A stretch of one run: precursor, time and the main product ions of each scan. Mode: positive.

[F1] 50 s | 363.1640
mz	Rel. Int.
95.0488	38
110.0704	45
123.0451	50
146.0596	38
156.0771	42
162.0938	35
169.1022	35
170.0619	37
188.0723	166
189.0497	38
203.0285	37
227.0937	46
251.1242	34
307.1486	44
361.1522	40
361.1946	33
363.1618	1000

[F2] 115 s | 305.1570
mz	Rel. Int.
123.0813	62
137.0613	84
147.0869	51
153.0880	48
163.0074	52
163.0724	63
181.0853	49
249.1147	46
263.1237	52
303.1410	111
305.1573	1000

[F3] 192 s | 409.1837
mz	Rel. Int.
349.1837	378
350.1877	56
407.1885	1000

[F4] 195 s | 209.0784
mz	Rel. Int.
105.0693	143
110.0591	143
147.0309	186
149.0609	151
152.0647	281
161.1351	145
165.0701	192
166.0650	269
167.0723	1000
168.0747	309
176.9783	183
180.0794	883
181.0855	352
182.0951	646
183.0979	147
193.0877	156
195.0693	486
196.0735	326

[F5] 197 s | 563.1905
mz	Rel. Int.
142.0835	33
156.0740	33
201.1217	36
210.0890	43
213.0448	73
213.1224	61
223.0952	49
231.0547	54
237.1118	34
253.0954	62
277.0960	53
279.0793	33
291.1263	73
293.0410	33
293.0900	1000
293.1324	92
294.0932	232
295.1142	101
295.1512	76
297.1339	68
309.1686	39
313.1253	41
317.1732	35
323.1491	49
351.1752	49
387.1317	51
481.2656	132
482.2661	87

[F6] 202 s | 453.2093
mz	Rel. Int.
393.2098	283
394.2135	46
451.2148	1000

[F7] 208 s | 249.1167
mz	Rel. Int.
97.0664	83
100.9922	366
119.0019	218
121.0646	83
126.0448	188
139.0515	275
143.0007	114
145.0168	801
148.0557	154
152.0590	102
159.0809	174
161.0092	86
161.0646	454
163.0282	732
170.0736	75
174.0738	100
181.0380	225
183.0776	423
187.0274	77
189.0438	1000
193.0368	106
196.0853	178
205.0907	480
207.0533	656
210.0930	89
227.1034	506
233.0709	764
249.1159	314

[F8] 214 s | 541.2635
mz	Rel. Int.
99.0433	10
133.0865	15
418.1980	10
481.2618	70
482.2615	12
539.2687	500
541.2627	1000

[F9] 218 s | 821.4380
mz	Rel. Int.
209.0878	27
249.1133	31
276.1200	28
341.1494	33
499.1578	31
530.2816	36
558.6476	32
575.2139	49
609.3127	46
625.2869	35
644.2563	27
819.4157	51
821.4389	1000

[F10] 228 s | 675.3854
mz	Rel. Int.
87.0452	49
89.0605	109
99.0446	42
111.0448	34
125.0603	26
129.0545	22
133.0868	173
155.0717	82
173.0831	25
177.1132	60
287.1508	21
673.3463	1000

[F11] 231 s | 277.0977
mz	Rel. Int.
97.0680	20
109.0662	20
110.0672	29
120.0795	23
147.0308	19
148.1081	21
156.0432	31
158.0999	18
163.0273	33
165.0504	44
174.0213	22
174.0535	21
192.0824	116
193.0863	96
194.0981	128
195.1024	155
207.0537	18
218.1046	18
220.0939	19
233.0772	29
234.0770	23
235.0298	22
237.1075	28
277.0977	1000

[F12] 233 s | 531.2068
mz	Rel. Int.
180.1038	35
194.1004	20
233.0700	20
277.0976	1000
278.1007	182
279.1063	27
342.1857	26
390.2061	41
406.2010	33
529.2725	143

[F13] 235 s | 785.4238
mz	Rel. Int.
785.4244	1000

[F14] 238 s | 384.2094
mz	Rel. Int.
89.0612	92
111.0435	18
120.0493	13
129.0539	11
133.0874	67
145.0183	16
163.0295	13
174.0744	11
177.1142	37
189.0471	24
195.0623	9
196.0883	14
207.0554	32
218.1020	15
221.1409	11
233.0719	39
240.1145	10
251.0838	35
252.0892	10
257.1314	9
277.0994	27
321.1247	12
331.1804	10
359.6896	20
381.2004	33
381.7029	98
382.2007	37
384.2089	1000

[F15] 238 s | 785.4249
mz	Rel. Int.
89.0612	10
133.0873	19
177.1145	10
180.1016	9
209.0824	8
325.1620	5
747.4104	8
785.4248	1000

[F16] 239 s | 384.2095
mz	Rel. Int.
87.0466	28
89.0608	182
103.0394	21
111.0445	41
122.0675	32
133.0874	54
134.0959	20
155.0721	56
163.0308	26
177.1122	56
180.1050	20
207.0585	31
233.0742	42
236.0728	24
239.1248	24
251.0839	29
257.1313	91
258.1390	33
259.1328	27
260.1332	31
277.0975	54
359.6884	22
381.1968	33
381.7012	101
382.1980	44
382.2547	24
382.6982	22
384.2095	1000

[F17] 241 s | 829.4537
mz	Rel. Int.
89.0610	6
133.0885	30
177.1142	14
829.4525	1000

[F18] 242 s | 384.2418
mz	Rel. Int.
58.0444	38
73.0300	414
80.0560	124
87.0458	144
89.0613	1000
90.0646	59
102.0695	180
111.0758	27
115.0770	22
124.0825	126
131.0726	32
133.0878	642
134.0910	32
177.1143	144
180.1050	34

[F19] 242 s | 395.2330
mz	Rel. Int.
73.0300	64
80.0562	24
87.0454	67
89.0614	1000
90.0651	38
102.0687	48
124.0816	33
131.0723	41
133.0879	772
134.0907	39
144.0786	98
177.1152	370
178.1184	36
199.0974	34
217.1034	20
221.1415	47
261.1325	29
273.1259	26
287.1502	26
305.1612	39
331.1775	51
347.1774	24
349.1885	26
375.2046	51
391.2010	27
393.2194	31

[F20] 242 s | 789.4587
mz	Rel. Int.
786.4286	11
789.4580	1000

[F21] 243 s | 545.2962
mz	Rel. Int.
87.0459	16
89.0614	58
95.0506	11
111.0453	13
113.0617	10
133.0880	53
155.0721	10
173.0814	14
177.1151	16
199.1002	13
217.1087	25
233.0759	13
261.1364	25
277.0996	17
305.1631	31
349.1909	41
393.2158	39
394.2193	8
437.2435	33
481.2708	18
520.2744	28
520.7773	17
521.2686	10
542.2866	273
542.7888	176
543.2888	79
543.7903	22
545.2948	1000

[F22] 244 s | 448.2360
mz	Rel. Int.
69.0356	13
89.0616	45
99.0444	26
133.0880	29
156.0816	12
177.1137	16
233.0793	21
251.0860	15
261.1334	12
277.0997	15
303.1423	20
305.1605	22
308.1199	20
331.1768	16
347.1723	20
349.1905	23
375.2040	23
391.2019	34
393.2168	30
419.2327	21
423.2129	11
435.2275	39
437.2449	36
445.2283	73
445.7276	43
446.2312	19
448.2361	1000

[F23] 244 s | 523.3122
mz	Rel. Int.
87.0458	225
89.0617	832
95.0511	118
107.0718	49
111.0463	207
113.0620	99
125.0628	67
131.0728	65
133.0883	1000
134.0939	57
137.0618	153
151.0981	64
155.0731	222
175.1007	57
177.1157	233
180.1053	146
195.1252	140
199.0983	194
239.1525	106
243.1277	113
283.1786	75
287.1544	81
305.1606	48
331.1827	60
350.2413	50
520.2691	188
520.7723	72
521.2773	62

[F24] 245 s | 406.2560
mz	Rel. Int.
73.0301	331
80.0564	145
87.0453	135
89.0616	1000
90.0645	35
102.0694	211
111.0742	22
115.0776	24
124.0833	132
133.0882	626
134.0916	46
146.0968	33
155.1020	20
177.1158	154

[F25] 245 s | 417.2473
mz	Rel. Int.
73.0300	65
80.0566	44
87.0461	81
89.0614	1000
90.0649	44
102.0692	91
124.0822	41
131.0722	48
133.0883	873
134.0921	47
144.0792	118
146.0978	24
166.0907	37
177.1154	398
178.1189	36
199.0980	29
217.1086	24
220.1376	27
221.1420	91
243.1248	26
261.1339	25
287.1533	29
303.1469	26
305.1620	28
331.1797	46
347.1729	30
375.2068	53
391.2027	36

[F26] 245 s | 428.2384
mz	Rel. Int.
89.0615	84
131.0738	6
133.0884	76
144.0795	25
166.0928	8
174.0755	9
177.1154	50
189.0468	15
196.0888	10
207.0586	12
218.1028	10
221.1430	13
233.0738	27
240.1161	12
251.0840	15
262.1298	11
277.1024	23
287.1510	6
321.1295	10
347.1722	6
365.1551	6
403.2167	12
403.7164	13
425.2296	85
425.7305	81
426.2306	23
426.7340	7
428.2382	1000

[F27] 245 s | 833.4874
mz	Rel. Int.
133.0881	11
830.4592	10
833.4872	1000

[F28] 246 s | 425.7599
mz	Rel. Int.
87.0465	143
89.0613	832
103.0413	110
133.0882	1000
134.0930	86
144.0793	172
166.0918	102
174.0749	96
177.1157	526
178.1188	76
189.0481	113
196.0907	144
207.0578	125
218.1037	206
221.1424	106
233.0745	287
240.1154	151
251.0847	227
262.1298	97
277.1027	241
321.1289	109
365.1573	97
375.2049	77
403.2157	216
403.7181	87

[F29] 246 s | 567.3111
mz	Rel. Int.
87.0458	17
89.0616	57
111.0461	14
133.0881	72
137.0623	10
155.0737	18
173.0818	11
177.1148	24
199.1001	13
217.1088	25
243.1278	10
261.1360	30
287.1531	13
305.1636	30
349.1901	32
393.2176	41
394.2214	10
437.2442	45
438.2455	11
481.2706	25
525.2992	11
542.2878	17
542.7882	11
564.3011	200
564.8030	124
565.3044	67
565.8065	18
567.3093	1000

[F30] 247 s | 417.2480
mz	Rel. Int.
73.0300	93
80.0551	70
87.0459	50
89.0616	1000
102.0694	88
124.0835	95
131.0740	53
133.0879	756
134.0924	59
144.0801	164
155.0706	46
156.0792	55
166.0924	58
177.1153	403
180.1070	103
183.0628	44
209.0823	68
217.1085	45
220.1367	48
221.1415	96
255.1256	57
261.1339	49
273.1277	65
275.1115	52
292.1215	93
331.1836	49
347.2094	75
349.1917	43

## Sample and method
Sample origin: Homo sapiens
Instrument: maXis
Study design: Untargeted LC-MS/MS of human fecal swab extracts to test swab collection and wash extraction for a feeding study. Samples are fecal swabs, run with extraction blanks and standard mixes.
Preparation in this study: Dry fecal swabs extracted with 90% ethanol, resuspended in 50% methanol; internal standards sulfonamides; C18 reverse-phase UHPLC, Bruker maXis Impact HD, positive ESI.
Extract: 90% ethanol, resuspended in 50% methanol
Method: C18 RP-UHPLC, positive ESI, Bruker maXis Impact HD
Material: feces (swab extract)
Title: feeding study
